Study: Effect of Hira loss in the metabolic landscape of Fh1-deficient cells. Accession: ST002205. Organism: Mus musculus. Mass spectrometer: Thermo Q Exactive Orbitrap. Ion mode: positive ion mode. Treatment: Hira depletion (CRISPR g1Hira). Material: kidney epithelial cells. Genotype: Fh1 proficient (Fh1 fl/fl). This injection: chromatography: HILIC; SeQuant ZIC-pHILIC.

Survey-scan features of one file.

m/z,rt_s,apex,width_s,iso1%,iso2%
288.144,316,4.5e5,58,-,-
98.983,316,3.5e5,16,-,-
151.087,316,2.3e5,26,-,-
405.172,316,2.1e5,13,-,-
414.259,318,5.0e5,36,-,-
120.065,318,4.5e5,75,-,-
359.184,318,4.3e5,15,-,-
140.011,318,3.5e5,60,-,-
180.102,318,2.9e5,64,-,-
136.087,318,2.7e5,20,-,-
332.185,319,4.2e5,61,-,-
232.117,319,3.6e5,28,-,-
183.078,319,3.3e5,64,-,-
276.119,319,3.2e5,23,-,-
147.076,319,3.2e5,20,-,-
198.113,319,3.0e5,56,-,-
383.204,319,2.4e5,26,-,-
148.097,320,2.5e6,21,-,-
212.112,320,4.4e5,36,-,-
308.196,320,2.3e5,34,-,-
172.133,320,2.2e5,22,-,-
300.201,320,2.1e5,16,-,-
116.071,322,2.7e6,7,-,-
88.076,322,1.7e6,21,-,-
150.058,322,1.6e6,17,-,-
198.124,322,3.1e5,53,-,-
448.080,322,2.8e5,20,-,-
237.169,322,2.4e5,15,-,-
79.021,323,2.3e6,13,-,-
166.107,323,2.1e6,12,10,-
382.200,323,1.2e6,93,-,-
204.087,323,4.4e5,46,-,-
212.117,323,3.4e5,28,-,-
358.233,323,2.4e5,21,-,-
286.201,325,4.3e5,62,-,-
127.050,325,2.4e5,22,-,-
213.094,326,1.3e6,49,-,-
118.081,326,9.8e5,17,-,-
212.078,326,3.5e5,12,-,-
236.073,326,2.7e5,12,-,-
377.194,326,2.5e5,8,-,-
210.113,326,2.5e5,19,-,-
212.106,327,1.9e6,190,-,-
130.159,327,1.3e6,16,-,-
114.091,327,1.2e6,75,-,-
446.083,327,8.9e5,29,11,-
212.109,327,8.2e5,36,-,-
262.143,327,4.8e5,29,-,-
158.081,327,4.1e5,23,-,-
760.583,327,2.5e5,26,-,-
344.170,327,2.5e5,24,-,-
221.138,327,2.4e5,61,-,-
501.299,328,1.0e6,26,20,-
444.086,328,8.7e5,30,-,-
380.173,328,8.7e5,33,-,-
261.144,328,7.3e5,29,-,-
357.201,328,7.1e5,24,-,-
297.159,328,5.8e5,53,-,-
215.102,328,3.4e5,68,-,-
248.169,328,2.3e5,34,-,-
227.114,328,2.2e5,19,-,-
145.097,328,2.1e5,20,-,-
73.084,329,1.1e6,9,-,-
203.139,329,4.4e5,20,-,-
430.206,329,2.1e5,12,-,-
438.178,330,5.4e5,27,-,-
166.072,332,1.4e6,15,-,-
505.221,332,8.6e5,21,26,-
422.184,332,8.5e5,26,-,-
421.200,332,4.8e5,29,-,-
120.093,332,3.4e5,16,-,-
318.154,332,3.2e5,36,-,-
193.095,332,2.6e5,19,-,-
686.199,332,2.4e5,14,-,-
184.073,332,2.4e5,6,-,-
388.196,333,4.5e5,24,-,-
339.620,333,3.1e5,10,-,-
357.221,333,3.1e5,12,-,-
118.082,334,1.9e6,14,-,-
506.205,334,7.3e5,28,-,-
396.168,335,7.6e5,26,-,-
96.081,335,7.2e5,19,-,-
246.133,335,3.2e5,8,-,-
212.073,335,2.4e5,33,-,-
130.086,336,2.7e6,22,-,-
79.021,336,2.5e6,14,-,-
125.130,336,2.3e6,17,-,-
329.173,336,1.4e6,29,-,-
356.217,336,1.1e6,23,-,-
119.083,336,1.1e6,17,-,-
212.109,336,7.4e5,26,-,-
270.148,336,6.9e5,26,-,-
280.121,336,5.2e5,30,-,-
79.125,336,4.3e5,19,-,-
430.254,336,4.3e5,21,-,-
410.183,336,4.0e5,19,-,-
436.199,336,2.7e5,14,-,-
210.170,336,2.4e5,6,-,-
103.125,336,2.3e5,8,-,-
149.117,336,2.2e5,16,-,-
185.128,336,2.1e5,6,-,-
195.088,337,7.1e5,99,-,-
130.123,337,4.5e5,72,-,-
127.133,337,3.3e5,19,-,-
144.102,337,2.6e5,9,-,-
385.196,337,2.6e5,28,-,-
521.285,337,2.3e5,12,-,-
392.191,337,2.1e5,19,-,-
167.163,339,1.3e6,21,-,-
160.116,339,3.1e5,21,-,-
244.133,339,3.1e5,5,-,-
550.231,339,2.4e5,8,-,-
228.123,340,1.3e6,26,-,-
126.140,341,4.3e5,10,-,-
758.220,341,2.5e5,10,-,-
384.179,342,5.9e5,31,-,-
336.180,342,5.2e5,40,-,-
336.147,342,4.5e5,34,-,-
126.133,342,3.7e5,7,-,-
364.267,342,3.5e5,14,-,-
212.086,343,1.7e6,42,-,-
508.346,343,1.1e6,21,36,-
126.132,343,5.2e5,9,-,-
337.224,343,5.1e5,23,-,-
196.080,343,4.4e5,46,-,-
732.552,343,2.9e5,8,-,-
454.134,343,2.7e5,13,-,-
419.184,343,2.6e5,7,-,-
172.110,343,2.6e5,3,-,-
240.170,343,2.3e5,6,-,-
394.189,344,5.6e5,35,-,-
227.139,344,2.7e5,8,-,-
405.199,344,2.7e5,10,-,-
168.069,346,4.1e5,15,-,-
428.275,346,4.0e5,9,-,-
98.983,346,3.7e5,22,-,-
147.076,346,3.3e5,15,-,-
217.107,346,3.2e5,9,-,-
173.092,347,2.7e6,37,12,-
344.034,347,3.8e5,12,-,-
452.137,347,2.6e5,15,-,-
126.103,347,2.2e5,8,-,-
212.115,347,2.2e5,7,-,-
611.184,348,4.9e5,16,-,-
200.173,350,2.1e5,9,-,-
79.021,351,2.6e6,10,-,-
117.077,351,4.3e5,7,-,-
89.071,351,3.1e5,15,-,-
224.185,351,3.0e5,10,-,-
343.186,351,2.2e5,15,-,-
116.063,353,7.1e5,40,-,-
185.128,353,3.1e5,7,-,-
202.180,353,2.3e5,12,-,-
150.112,353,2.1e5,14,-,-
282.119,354,8.5e5,17,-,-
116.062,354,6.9e5,5,-,-
99.055,354,2.9e5,15,-,-
249.185,355,2.4e5,8,-,-
98.984,357,3.6e5,17,-,-
330.155,357,2.7e5,9,-,-
537.165,358,5.5e5,92,-,-
126.102,358,3.2e5,10,-,-
258.110,358,2.8e5,10,-,-
116.064,360,1.8e6,14,-,-
442.071,362,1.9e6,29,20,-
156.102,362,1.3e6,26,-,-
329.154,362,9.1e5,37,-,-
219.019,362,5.6e5,16,-,-
113.107,362,4.5e5,19,-,-
305.251,362,4.4e5,14,-,-
288.203,362,3.6e5,24,-,-
506.347,362,3.3e5,15,-,-
328.161,363,2.3e6,40,-,-
386.180,363,5.2e5,9,-,-
499.284,364,1.0e6,24,-,-
118.122,364,6.1e5,9,-,-
80.131,364,3.4e5,6,-,-
231.134,365,2.8e6,16,12,-
445.071,365,3.4e5,17,-,-
79.021,366,2.5e6,19,-,-
354.202,366,6.3e5,21,-,-
286.176,368,3.1e5,6,-,-
444.068,369,1.8e6,29,-,-
446.065,369,5.9e5,30,-,-
562.409,369,4.7e5,13,-,-
102.091,369,3.6e5,7,-,-
506.204,369,3.4e5,7,-,-
136.112,370,1.4e6,162,-,-
116.056,370,1.3e6,9,-,-
116.085,370,1.1e6,8,-,-
309.147,370,1.0e6,35,-,-
116.058,370,9.1e5,10,-,-
355.186,370,8.1e5,27,20,-
538.162,370,3.3e5,8,-,-
116.087,371,6.3e5,14,-,-
329.163,371,2.9e5,23,-,-
116.049,372,3.8e5,17,-,-
339.621,372,2.5e5,10,-,-
356.217,375,2.4e5,8,-,-
225.134,376,5.5e5,48,-,-
